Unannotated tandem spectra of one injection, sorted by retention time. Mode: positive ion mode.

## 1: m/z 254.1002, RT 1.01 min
Mz = { 158.0763, 172.0965, 173.0992, 184.8887, 186.1100, 187.1220, 194.0770, 214.1295, 252.1292, 254.0996 };
RelativeIntensity = { 48, 1000, 191, 72, 135, 59, 103, 48, 65, 277 };

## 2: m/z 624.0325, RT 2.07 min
Mz = { 186.9602, 289.9424, 329.9521, 413.9758, 455.9872, 475.9950, 477.9833, 540.0034, 558.0126, 622.0296 };
RelativeIntensity = { 48, 80, 71, 92, 103, 67, 69, 146, 88, 1000 };

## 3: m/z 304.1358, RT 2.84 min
Mz = { 97.0097, 109.0297, 121.1012, 135.0257, 137.0394, 145.0608, 145.1012, 187.1139, 267.1584, 304.1360 };
RelativeIntensity = { 82, 50, 50, 53, 52, 61, 56, 49, 48, 1000 };

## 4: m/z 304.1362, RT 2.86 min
Mz = { 97.0111, 109.0276, 109.1039, 125.0567, 153.0606, 159.0795, 229.1239, 287.1262, 287.1625, 304.1358 };
RelativeIntensity = { 75, 101, 54, 67, 53, 70, 56, 59, 56, 1000 };

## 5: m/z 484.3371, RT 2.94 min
Mz = { 100.1118, 101.1157, 114.1261, 146.1172, 210.1410, 219.0999, 287.1223, 355.2548, 481.2560, 484.3370 };
RelativeIntensity = { 286, 54, 227, 53, 56, 108, 116, 89, 70, 1000 };

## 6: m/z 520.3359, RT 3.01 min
Mz = { 109.0983, 111.0483, 114.1267, 144.0915, 151.0775, 237.0331, 249.1061, 347.1731, 379.2172, 520.3343 };
RelativeIntensity = { 72, 68, 395, 75, 64, 63, 85, 60, 221, 1000 };

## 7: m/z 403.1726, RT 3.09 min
Mz = { 97.0101, 129.0668, 222.0957, 290.1565, 324.1787, 342.1883, 356.2022, 374.2150, 375.2133, 388.2280 };
RelativeIntensity = { 64, 51, 44, 133, 53, 425, 137, 1000, 63, 102 };

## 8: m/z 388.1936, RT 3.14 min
Mz = { 97.0116, 107.0492, 140.0527, 149.0942, 157.0636, 159.0790, 165.0912, 358.1838, 372.1986, 388.1940 };
RelativeIntensity = { 39, 27, 24, 34, 23, 26, 25, 22, 26, 1000 };

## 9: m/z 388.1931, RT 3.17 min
Mz = { 97.0088, 99.0275, 105.0701, 140.0540, 155.0876, 233.1137, 340.1737, 356.1719, 372.1926, 388.1927 };
RelativeIntensity = { 58, 42, 62, 37, 35, 39, 53, 40, 34, 1000 };

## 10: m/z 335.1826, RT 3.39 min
Mz = { 129.0706, 147.0819, 161.0954, 173.1281, 180.1326, 223.0732, 225.0904, 255.1337, 333.1990, 335.1825 };
RelativeIntensity = { 82, 88, 100, 86, 82, 85, 203, 94, 174, 1000 };

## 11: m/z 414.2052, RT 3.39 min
Mz = { 105.0717, 117.0690, 335.1811, 358.2195, 376.2305, 377.2312, 378.2241, 394.1948, 412.2046, 414.2000 };
RelativeIntensity = { 84, 84, 203, 369, 1000, 305, 117, 93, 132, 77 };

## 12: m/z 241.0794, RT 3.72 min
Mz = { 106.0664, 107.0715, 124.0276, 136.0193, 149.0141, 162.9722, 180.9859, 225.0453, 226.0559, 241.0794 };
RelativeIntensity = { 66, 36, 36, 96, 87, 142, 45, 126, 91, 1000 };

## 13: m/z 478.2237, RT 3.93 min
Mz = { 148.0709, 188.1028, 202.1196, 287.1582, 288.1656, 316.1851, 368.2124, 460.2116, 461.2137, 478.2241 };
RelativeIntensity = { 63, 61, 166, 74, 43, 55, 64, 138, 64, 1000 };

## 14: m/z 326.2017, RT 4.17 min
Mz = { 143.0864, 151.0368, 152.0414, 209.1494, 235.1651, 249.1839, 275.1623, 307.1893, 308.1951, 326.2004 };
RelativeIntensity = { 48, 1000, 44, 98, 118, 63, 129, 60, 65, 179 };

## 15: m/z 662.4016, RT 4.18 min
Mz = { 151.0366, 325.1981, 326.2027, 357.2032, 359.2171, 360.1943, 361.1960, 362.1982 };
RelativeIntensity = { 141, 464, 71, 32, 31, 1000, 279, 34 };

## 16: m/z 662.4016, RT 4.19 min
Mz = { 151.0353, 307.1897, 325.1977, 326.2023, 359.2195, 360.1929, 361.1973, 362.2010, 363.2144, 375.2121 };
RelativeIntensity = { 163, 33, 443, 118, 69, 1000, 259, 35, 41, 32 };

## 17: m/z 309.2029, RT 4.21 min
Mz = { 105.0698, 119.0884, 135.1205, 145.0987, 161.1292, 169.0992, 206.1261, 230.9521, 309.2020 };
RelativeIntensity = { 90, 69, 43, 48, 47, 92, 158, 70, 1000 };

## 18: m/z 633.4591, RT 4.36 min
Mz = { 151.0373, 285.1450, 313.1781, 325.1972, 326.2019, 328.2247, 329.2277, 330.2265, 331.1876, 332.1913 };
RelativeIntensity = { 116, 124, 38, 307, 35, 1000, 225, 31, 188, 49 };

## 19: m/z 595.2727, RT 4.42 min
Mz = { 243.1373, 289.1781, 309.2050, 325.2017, 329.2326, 523.2256, 593.2935, 595.2729 };
RelativeIntensity = { 50, 90, 69, 67, 79, 75, 120, 1000 };

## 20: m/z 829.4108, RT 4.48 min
Mz = { 104.9926, 297.1463, 323.1623, 337.1756, 355.1858, 405.1653, 406.1694, 437.1904, 438.1934, 829.4088 };
RelativeIntensity = { 174, 185, 198, 269, 193, 1000, 254, 938, 341, 837 };

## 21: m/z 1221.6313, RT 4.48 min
Mz = { 297.1465, 355.1848, 405.1656, 419.1787, 437.1909, 438.1939, 439.1966, 829.4109, 830.4117, 831.4146 };
RelativeIntensity = { 21, 20, 78, 25, 1000, 260, 51, 601, 288, 104 };

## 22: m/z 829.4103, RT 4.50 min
Mz = { 104.9912, 297.1473, 337.1786, 356.1953, 405.1651, 406.1664, 419.1782, 437.1907, 438.1923, 829.4090 };
RelativeIntensity = { 146, 257, 324, 106, 832, 261, 130, 1000, 271, 565 };

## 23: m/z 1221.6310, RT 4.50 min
Mz = { 297.1411, 377.1710, 405.1628, 406.1696, 437.1908, 438.1932, 829.4100, 830.4139, 831.4161 };
RelativeIntensity = { 27, 23, 74, 21, 1000, 276, 406, 219, 57 };

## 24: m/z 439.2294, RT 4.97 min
Mz = { 171.1164, 239.1450, 301.2184, 406.1985, 437.1718, 439.2280 };
RelativeIntensity = { 70, 60, 59, 32, 45, 1000 };

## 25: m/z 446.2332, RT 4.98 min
Mz = { 161.0944, 188.1026, 229.0839, 371.2219, 444.2169, 446.2318 };
RelativeIntensity = { 54, 82, 81, 84, 61, 1000 };

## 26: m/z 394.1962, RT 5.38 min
Mz = { 117.0686, 119.0234, 140.0486, 145.0947, 152.0522, 166.0678, 173.1352, 319.2268, 375.2538, 394.1977 };
RelativeIntensity = { 53, 43, 71, 52, 53, 45, 76, 111, 47, 1000 };

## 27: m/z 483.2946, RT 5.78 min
Mz = { 123.0808, 133.0977, 151.0760, 165.1241, 179.1435, 207.1749, 221.1894, 222.1933, 223.1952, 483.2967 };
RelativeIntensity = { 142, 127, 125, 92, 88, 106, 1000, 148, 83, 152 };

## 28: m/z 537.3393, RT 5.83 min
Mz = { 153.0506, 193.0842, 323.1451, 324.1475, 503.2625, 504.2633, 535.2797, 535.3150, 537.3389 };
RelativeIntensity = { 111, 49, 527, 109, 43, 42, 36, 43, 1000 };

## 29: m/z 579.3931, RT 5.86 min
Mz = { 193.0529, 277.1456, 295.1569, 296.1635, 309.1738, 313.1683, 327.1830, 328.1892, 345.1938, 579.3934 };
RelativeIntensity = { 60, 268, 495, 82, 414, 306, 690, 142, 304, 1000 };

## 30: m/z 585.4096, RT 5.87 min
Mz = { 293.2076, 315.1907, 316.1936, 317.2079, 318.2115 };
RelativeIntensity = { 30, 1000, 191, 138, 28 };

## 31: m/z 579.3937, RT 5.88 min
Mz = { 277.1458, 293.2069, 295.1586, 309.1745, 310.1762, 313.1671, 327.1845, 328.1872, 345.1965, 579.3929 };
RelativeIntensity = { 178, 83, 366, 303, 82, 320, 656, 184, 336, 1000 };

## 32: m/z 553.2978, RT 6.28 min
Mz = { 311.1482, 533.2697, 551.3195, 553.2966 };
RelativeIntensity = { 89, 54, 82, 1000 };

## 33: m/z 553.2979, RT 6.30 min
Mz = { 240.0855, 311.1500, 371.2177, 553.2972 };
RelativeIntensity = { 33, 39, 21, 1000 };

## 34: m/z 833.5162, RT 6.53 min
Mz = { 309.2174, 325.2111, 367.2254, 368.2265, 369.2394, 370.2433, 371.2455, 427.2453, 429.2600, 430.2654 };
RelativeIntensity = { 78, 50, 463, 98, 1000, 204, 57, 186, 972, 270 };

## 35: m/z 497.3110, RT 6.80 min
Mz = { 95.0849, 99.0467, 109.0636, 111.0849, 123.0799, 189.1273, 221.1900, 222.1940, 495.2584, 497.3105 };
RelativeIntensity = { 121, 105, 139, 113, 263, 113, 1000, 143, 104, 261 };

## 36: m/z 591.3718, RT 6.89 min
Mz = { 299.1884, 315.1630, 316.1661, 333.1734, 334.1764, 356.1897 };
RelativeIntensity = { 48, 1000, 268, 276, 63, 40 };

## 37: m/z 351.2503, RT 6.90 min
Mz = { 107.0872, 135.1155, 145.0979, 274.1554, 275.1606, 305.2838, 333.2786, 334.2822, 349.2787, 351.2505 };
RelativeIntensity = { 52, 81, 78, 58, 64, 56, 130, 70, 86, 1000 };

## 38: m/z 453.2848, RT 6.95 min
Mz = { 109.0660, 123.0797, 133.0992, 135.1162, 221.1892, 222.1924, 277.2168, 319.2242, 435.2711, 453.2836 };
RelativeIntensity = { 49, 104, 47, 54, 1000, 133, 68, 152, 49, 171 };

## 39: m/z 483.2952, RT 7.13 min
Mz = { 123.0809, 125.0978, 137.1313, 139.0720, 149.1323, 179.1414, 207.1740, 221.1899, 222.1933, 483.2982 };
RelativeIntensity = { 189, 47, 47, 49, 47, 65, 86, 1000, 225, 216 };

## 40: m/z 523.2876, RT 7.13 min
Mz = { 123.0794, 179.1411, 221.1879, 227.0519, 292.0880, 327.2287, 369.1810, 505.2810, 506.2718, 523.2878 };
RelativeIntensity = { 58, 60, 85, 51, 94, 58, 47, 271, 88, 1000 };

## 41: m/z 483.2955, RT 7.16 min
Mz = { 123.0811, 135.1135, 151.0720, 179.1036, 207.1748, 221.1900, 222.1919, 223.1951, 257.1053, 483.2968 };
RelativeIntensity = { 96, 43, 50, 69, 69, 1000, 149, 47, 61, 178 };

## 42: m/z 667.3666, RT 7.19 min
Mz = { 376.3192, 379.2017, 393.1728, 664.4594, 667.3668 };
RelativeIntensity = { 61, 58, 95, 59, 1000 };

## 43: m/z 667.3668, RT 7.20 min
Mz = { 311.1478, 315.1635, 376.3206, 377.3160, 607.3511, 667.3685 };
RelativeIntensity = { 31, 34, 53, 49, 41, 1000 };

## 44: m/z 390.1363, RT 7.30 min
Mz = { 149.0218, 311.2538, 312.2596, 354.1584, 390.1354 };
RelativeIntensity = { 56, 44, 51, 42, 1000 };

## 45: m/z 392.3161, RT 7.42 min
Mz = { 178.1203, 192.1334, 220.1662, 221.1747, 222.1793, 236.1619, 250.1765, 374.3029, 375.3048, 392.3137 };
RelativeIntensity = { 78, 60, 78, 296, 76, 160, 193, 192, 109, 1000 };

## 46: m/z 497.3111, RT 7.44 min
Mz = { 123.0794, 163.1436, 165.1278, 207.1724, 221.1898, 222.1921, 277.2153, 341.1768, 447.2667, 497.3120 };
RelativeIntensity = { 157, 43, 34, 37, 1000, 170, 49, 57, 42, 203 };

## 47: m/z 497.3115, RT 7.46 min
Mz = { 99.0432, 109.0667, 123.0801, 139.1103, 179.1050, 179.1424, 221.1901, 222.1927, 271.1185, 497.3117 };
RelativeIntensity = { 52, 51, 169, 50, 44, 59, 1000, 205, 60, 187 };

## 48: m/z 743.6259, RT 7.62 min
Mz = { 207.9905, 262.1776, 263.1800, 369.2390, 374.3050, 375.3061, 376.3215, 392.3066 };
RelativeIntensity = { 87, 246, 73, 47, 1000, 250, 66, 137 };

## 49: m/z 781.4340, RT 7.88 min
Mz = { 373.2167, 425.2090, 781.4329 };
RelativeIntensity = { 31, 46, 1000 };

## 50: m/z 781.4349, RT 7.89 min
Mz = { 369.2975, 370.2979, 373.2087, 539.2802, 607.3419, 781.4343 };
RelativeIntensity = { 67, 62, 132, 69, 47, 1000 };

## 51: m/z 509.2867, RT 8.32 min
Mz = { 187.0308, 509.2869 };
RelativeIntensity = { 63, 1000 };

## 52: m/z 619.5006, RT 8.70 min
Mz = { 301.2121, 302.2167, 303.2125, 374.3036, 375.3084, 393.9660, 419.3591, 420.3602, 540.0057, 617.3918 };
RelativeIntensity = { 499, 205, 224, 595, 359, 263, 1000, 766, 468, 335 };

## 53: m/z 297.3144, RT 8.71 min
Mz = { 109.1016, 123.1146, 137.1336, 239.2372, 240.2425, 257.2477, 258.2494, 259.2538, 275.2574, 276.2633 };
RelativeIntensity = { 25, 26, 28, 146, 32, 1000, 134, 30, 167, 36 };

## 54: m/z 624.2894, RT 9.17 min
Mz = { 422.2523, 475.9924, 499.2079, 503.2404, 535.2702, 545.2538, 564.2694, 573.2516, 622.0261, 624.2890 };
RelativeIntensity = { 216, 260, 283, 241, 179, 626, 192, 493, 588, 1000 };

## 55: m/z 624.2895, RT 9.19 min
Mz = { 476.2193, 477.2193, 535.2690, 536.2764, 545.2516, 546.2595, 564.2745, 573.2454, 622.0295, 624.2901 };
RelativeIntensity = { 180, 174, 243, 143, 573, 237, 232, 166, 630, 1000 };

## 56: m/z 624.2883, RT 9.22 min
Mz = { 499.2133, 505.2248, 535.2713, 540.0092, 545.2505, 546.2567, 573.2429, 605.2713, 622.0285, 624.2862 };
RelativeIntensity = { 223, 191, 176, 184, 461, 226, 229, 197, 1000, 560 };

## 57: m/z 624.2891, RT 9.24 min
Mz = { 421.2324, 535.2650, 545.2532, 546.2563, 564.2742, 573.2498, 605.2789, 606.2756, 622.0309, 624.2886 };
RelativeIntensity = { 112, 112, 747, 324, 114, 357, 267, 140, 413, 1000 };

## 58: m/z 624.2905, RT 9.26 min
Mz = { 459.2160, 486.2065, 535.2656, 545.2551, 546.2570, 573.2502, 574.2499, 605.2773, 606.2786, 624.2908 };
RelativeIntensity = { 121, 122, 145, 1000, 398, 386, 146, 270, 129, 796 };

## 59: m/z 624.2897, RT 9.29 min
Mz = { 422.2448, 535.2653, 545.2568, 546.2576, 573.2499, 574.2547, 605.2751, 606.2797, 622.0290, 624.2893 };
RelativeIntensity = { 122, 116, 1000, 331, 368, 146, 465, 146, 293, 728 };

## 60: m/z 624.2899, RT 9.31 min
Mz = { 200.1628, 422.2500, 459.2148, 545.2543, 546.2563, 573.2479, 574.2569, 605.2737, 622.0277, 624.2882 };
RelativeIntensity = { 165, 194, 166, 1000, 486, 375, 180, 236, 682, 915 };

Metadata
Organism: Cyanobacteria
MS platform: maXis
Study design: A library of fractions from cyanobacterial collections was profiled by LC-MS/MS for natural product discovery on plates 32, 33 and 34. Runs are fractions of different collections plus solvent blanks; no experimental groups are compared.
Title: Cyanobacteria Plate 32 33 34
Keywords: cyanobacterial extracts
